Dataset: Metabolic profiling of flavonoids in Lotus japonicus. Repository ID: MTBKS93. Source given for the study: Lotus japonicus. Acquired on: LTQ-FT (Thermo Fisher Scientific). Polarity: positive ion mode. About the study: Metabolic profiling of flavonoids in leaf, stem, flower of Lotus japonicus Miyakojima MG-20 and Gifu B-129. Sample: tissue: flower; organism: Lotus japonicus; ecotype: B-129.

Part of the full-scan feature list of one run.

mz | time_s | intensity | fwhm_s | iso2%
267.2352 | 1619 | 5.4e4 | 3 | -
260.1126 | 1619 | 3.3e4 | 3 | -
406.1665 | 1620 | 4.9e4 | 3 | -
250.2107 | 1620 | 3.9e4 | 3 | -
376.1600 | 1620 | 3.5e4 | 8 | -
380.0320 | 1621 | 5.9e4 | 3 | -
378.0349 | 1621 | 5.4e4 | 5 | -
224.1832 | 1623 | 1.1e5 | 4 | -
763.1864 | 1623 | 3.1e4 | 4 | -
249.2059 | 1623 | 3.3e4 | 7 | -
271.1878 | 1623 | 2.0e4 | 13 | -
764.2085 | 1623 | 1.7e4 | 8 | -
379.0408 | 1624 | 4.2e4 | 3 | -
261.1152 | 1624 | 3.1e4 | 3 | -
277.1392 | 1624 | 2.0e4 | 9 | -
763.2051 | 1625 | 4.5e4 | 8 | -
266.2324 | 1625 | 3.1e4 | 17 | -
550.8477 | 1626 | 1.9e4 | 9 | -
610.2738 | 1626 | 7.5e4 | 4 | -
380.0319 | 1627 | 1.8e4 | 9 | -
235.1820 | 1628 | 9.8e4 | 3 | -
249.2058 | 1629 | 3.6e4 | 7 | -
271.1878 | 1631 | 2.0e4 | 3 | -
884.2105 | 1631 | 3.1e4 | 11 | -
277.1392 | 1631 | 1.8e4 | 6 | -
883.2071 | 1633 | 5.0e4 | 11 | -
378.0349 | 1634 | 5.4e4 | 14 | -
266.2324 | 1634 | 2.9e4 | 6 | -
376.0377 | 1635 | 6.2e4 | 4 | -
513.2176 | 1635 | 2.0e4 | 8 | -
1126.6464 | 1638 | 2.3e4 | 4 | -
657.1658 | 1638 | 8.1e4 | 9 | -
277.1365 | 1639 | 1.2e5 | 5 | -
344.1335 | 1639 | 3.4e4 | 2 | -
455.1158 | 1639 | 6.0e4 | 9 | -
378.0349 | 1641 | 5.1e4 | 6 | -
597.1446 | 1641 | 1.7e4 | 10 | -
249.2059 | 1642 | 3.8e4 | 8 | -
363.1395 | 1642 | 3.4e4 | 4 | -
260.1126 | 1642 | 2.8e4 | 4 | -
1101.6549 | 1643 | 2.0e4 | 4 | -
609.2678 | 1643 | 1.1e5 | 3 | -
344.1338 | 1644 | 6.0e4 | 8 | -
1155.2752 | 1645 | 1.9e4 | 15 | -
411.1372 | 1646 | 2.2e4 | 9 | -
266.2324 | 1646 | 2.7e4 | 4 | -
551.8563 | 1648 | 2.8e4 | 3 | -
380.0320 | 1648 | 1.9e4 | 24 | -
277.1390 | 1649 | 6.6e4 | 3 | -
279.1560 | 1649 | 3.2e4 | 3 | -
386.6055 | 1649 | 3.8e4 | 7 | -
959.3132 | 1649 | 2.5e4 | 9 | -
753.1323 | 1649 | 2.1e4 | 9 | -
619.1630 | 1649 | 1.8e4 | 12 | -
298.5908 | 1649 | 1.7e4 | 7 | -
378.0349 | 1650 | 5.4e4 | 6 | -
964.2690 | 1650 | 4.1e4 | 8 | -
745.1384 | 1650 | 3.1e4 | 9 | -
713.2007 | 1650 | 3.0e4 | 9 | -
347.1164 | 1650 | 2.7e4 | 8 | -
594.1663 | 1650 | 2.1e4 | 7 | -
250.2092 | 1651 | 4.5e4 | 3 | -
384.0690 | 1651 | 2.1e4 | 10 | -
376.0380 | 1652 | 6.0e4 | 19 | -
611.1481 | 1653 | 2.4e4 | 5 | -
550.8483 | 1653 | 1.9e4 | 24 | -
279.1561 | 1654 | 2.2e4 | 3 | -
633.1423 | 1655 | 3.1e4 | 8 | -
1101.6552 | 1655 | 2.1e4 | 4 | -
389.2168 | 1655 | 3.7e4 | 3 | -
249.2059 | 1657 | 3.7e4 | 14 | -
379.0379 | 1660 | 3.1e4 | 3 | -
450.1111 | 1660 | 2.1e4 | 4 | -
919.2709 | 1661 | 1.8e4 | 10 | -
386.6071 | 1661 | 8.3e4 | 9 | -
386.6032 | 1661 | 3.8e4 | 9 | -
774.1962 | 1661 | 3.6e4 | 5 | -
249.2057 | 1662 | 3.3e4 | 7 | -
260.1127 | 1662 | 3.2e4 | 9 | -
792.1864 | 1662 | 3.0e4 | 7 | -
266.2324 | 1662 | 2.8e4 | 7 | -
381.1325 | 1662 | 2.6e4 | 10 | -
811.1687 | 1662 | 2.3e4 | 11 | -
257.7402 | 1662 | 2.0e4 | 9 | -
1101.6548 | 1664 | 2.0e4 | 11 | -
795.1716 | 1665 | 7.8e4 | 3 | -
449.1082 | 1665 | 4.9e4 | 8 | -
261.1183 | 1665 | 3.7e4 | 4 | -
481.1315 | 1667 | 2.3e4 | 9 | -
381.0381 | 1668 | 3.5e4 | 4 | -
266.2324 | 1668 | 2.8e4 | 6 | -
550.8481 | 1668 | 1.7e4 | 9 | -
476.1760 | 1669 | 9.3e4 | 9 | -
814.9874 | 1670 | 4.1e4 | 38 | -
818.9819 | 1670 | 2.4e4 | 22 | -
378.0350 | 1672 | 5.9e4 | 18 | -
760.2329 | 1672 | 1.7e4 | 6 | -
1139.6025 | 1672 | 4.8e4 | 4 | -
579.1499 | 1673 | 8.9e4 | 13 | -
286.1258 | 1673 | 5.2e4 | 5 | -
